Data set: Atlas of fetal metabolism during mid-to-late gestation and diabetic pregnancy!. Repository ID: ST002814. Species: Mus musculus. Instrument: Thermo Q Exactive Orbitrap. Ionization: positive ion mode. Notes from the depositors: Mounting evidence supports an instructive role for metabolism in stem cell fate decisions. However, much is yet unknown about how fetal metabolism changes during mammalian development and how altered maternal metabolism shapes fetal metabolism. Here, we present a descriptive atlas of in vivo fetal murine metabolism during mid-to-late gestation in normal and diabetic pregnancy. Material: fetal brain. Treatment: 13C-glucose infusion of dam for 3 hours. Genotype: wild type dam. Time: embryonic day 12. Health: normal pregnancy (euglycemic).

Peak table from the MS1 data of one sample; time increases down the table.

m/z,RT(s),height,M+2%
144.102,135,4.4e4,-
144.065,138,1.7e5,-
303.113,138,9.8e4,-
258.169,138,8.0e4,-
383.217,138,6.5e4,-
162.112,138,4.4e4,-
120.056,142,1.5e5,-
301.106,142,1.0e5,-
174.022,142,8.9e4,-
86.061,142,7.1e4,-
146.072,142,6.4e4,-
136.021,142,5.0e4,-
132.102,142,4.9e4,-
177.032,142,3.8e4,-
397.271,142,3.7e4,-
148.042,145,2.0e5,-
223.117,145,1.1e5,-
136.061,145,8.4e4,-
282.211,145,6.1e4,-
272.294,148,4.6e4,-
218.175,148,3.0e4,-
432.237,148,3.0e4,-
122.081,148,2.4e4,-
404.326,151,8.9e4,-
123.070,151,6.5e4,-
509.184,151,5.8e4,-
159.113,151,5.5e4,-
124.052,151,4.0e4,-
150.058,151,3.9e4,-
194.075,151,2.9e4,-
127.050,151,2.8e4,-
124.097,151,2.7e4,-
160.097,154,9.3e4,-
130.086,154,6.0e4,-
262.024,154,5.9e4,-
102.055,154,5.3e4,-
154.050,154,3.7e4,-
168.069,154,3.6e4,-
224.185,154,3.2e4,-
233.915,154,2.7e4,-
240.143,157,1.0e5,-
123.019,157,7.8e4,-
155.081,157,6.4e4,-
161.092,157,4.3e4,-
167.093,157,3.6e4,-
291.191,160,2.1e4,-
266.138,164,6.3e4,-
123.091,164,5.0e4,-
147.076,164,4.5e4,-
170.092,164,3.8e4,-
175.050,164,3.5e4,-
210.134,164,2.2e4,-
210.110,164,2.2e4,-
146.027,167,1.9e5,-
244.263,167,1.4e5,-
250.093,167,6.1e4,-
176.128,167,4.1e4,-
235.117,167,3.0e4,-
256.059,167,3.0e4,-
305.214,167,1.9e4,-
197.057,167,1.7e4,-
148.097,167,1.5e4,-
257.168,167,1.4e4,-
174.112,170,1.0e5,-
234.133,170,9.0e4,-
212.128,170,8.7e4,-
244.154,170,7.8e4,-
261.120,170,5.5e4,-
189.123,170,4.4e4,-
304.299,170,3.2e4,-
157.097,170,2.2e4,-
244.118,170,2.1e4,-
283.333,170,2.0e4,-
212.176,173,1.0e5,-
148.034,173,7.7e4,-
380.086,173,4.3e4,-
216.066,173,2.3e4,-
317.149,173,2.0e4,-
260.160,173,1.8e4,-
115.050,173,1.6e4,-
232.142,176,4.3e4,-
232.144,176,4.1e4,-
232.166,176,3.4e4,-
188.092,176,3.2e4,-
234.256,176,3.0e4,-
104.072,176,2.0e4,-
211.144,176,1.9e4,-
309.326,179,9.0e4,-
286.103,179,6.8e4,-
150.055,179,4.4e4,-
140.034,179,3.5e4,-
170.081,179,3.3e4,-
124.039,179,3.1e4,-
219.018,179,3.1e4,-
85.028,179,2.9e4,-
173.081,179,2.5e4,-
212.012,182,9.0e4,-
232.061,182,4.9e4,-
148.133,182,4.4e4,-
232.191,182,4.2e4,-
219.134,182,3.5e4,-
212.074,182,2.7e4,-
220.094,182,2.6e4,-
462.150,182,2.4e4,-
401.247,182,2.3e4,-
234.199,182,2.2e4,-
377.145,182,2.0e4,-
81.045,182,1.9e4,-
254.102,182,1.8e4,-
113.071,182,1.3e4,-
234.065,186,2.4e4,-
233.152,186,2.4e4,-
229.082,186,2.3e4,-
128.953,186,2.2e4,-
145.097,186,1.5e4,-
148.060,186,1.4e4,-
264.126,186,1.4e4,-
283.103,189,8.7e4,-
168.102,189,5.5e4,-
165.086,189,5.2e4,-
151.061,189,4.9e4,-
312.130,189,4.8e4,-
206.081,189,3.2e4,-
169.061,189,1.8e4,-
168.096,189,1.5e4,-
216.159,189,1.5e4,-
415.210,189,1.4e4,-
248.112,189,1.3e4,-
223.108,189,1.2e4,-
220.081,192,1.2e5,-
212.060,192,9.0e4,-
245.149,192,4.5e4,-
232.246,192,3.9e4,-
232.114,192,3.8e4,-
234.121,192,2.3e4,-
261.028,192,2.2e4,-
220.135,192,2.0e4,-
212.091,195,1.6e5,-
222.121,195,1.3e5,-
220.152,195,1.2e5,-
220.106,195,1.2e5,-
453.187,195,7.1e4,-
113.035,195,4.9e4,-
220.207,195,4.5e4,-
134.081,195,3.6e4,-
220.161,195,3.2e4,-
245.118,195,3.0e4,-
203.102,195,2.2e4,-
256.117,195,2.1e4,-
164.092,195,1.8e4,-
265.175,195,1.7e4,-
221.033,195,1.3e4,-
405.199,195,1.3e4,-
227.102,195,1.2e4,-
202.107,198,2.2e5,-
258.073,198,1.4e5,-
281.294,198,1.0e5,-
220.034,198,8.0e4,-
221.115,198,5.7e4,-
98.023,198,2.4e4,-
434.038,198,1.7e4,-
427.154,198,1.6e4,-
394.045,198,1.1e4,-
220.128,202,7.9e4,-
264.081,202,2.6e4,-
479.191,202,2.6e4,-
232.117,202,2.6e4,-
220.100,202,2.4e4,-
232.195,202,1.8e4,-
257.112,202,1.7e4,-
156.998,202,1.4e4,-
246.114,205,1.0e5,-
184.097,205,9.4e4,-
461.209,205,9.3e4,-
324.091,205,8.4e4,-
217.082,205,3.8e4,-
274.164,205,3.5e4,-
150.112,205,3.1e4,-
232.058,205,3.0e4,-
346.073,205,2.3e4,-
396.915,205,1.6e4,-
191.102,205,1.3e4,-
217.180,205,1.2e4,-
276.195,208,3.9e4,-
324.184,208,3.7e4,-
165.113,208,3.3e4,-
203.111,208,2.8e4,-
273.120,208,2.5e4,-
175.108,208,2.0e4,-
279.101,208,1.1e4,-
220.204,211,1.3e5,-
342.201,211,4.9e4,-
242.112,211,4.6e4,-
390.222,211,3.7e4,-
271.113,211,3.1e4,-
323.095,211,2.5e4,-
391.960,211,1.7e4,-
272.117,211,1.7e4,-
272.150,211,9.5e3,-
114.055,214,1.4e5,-
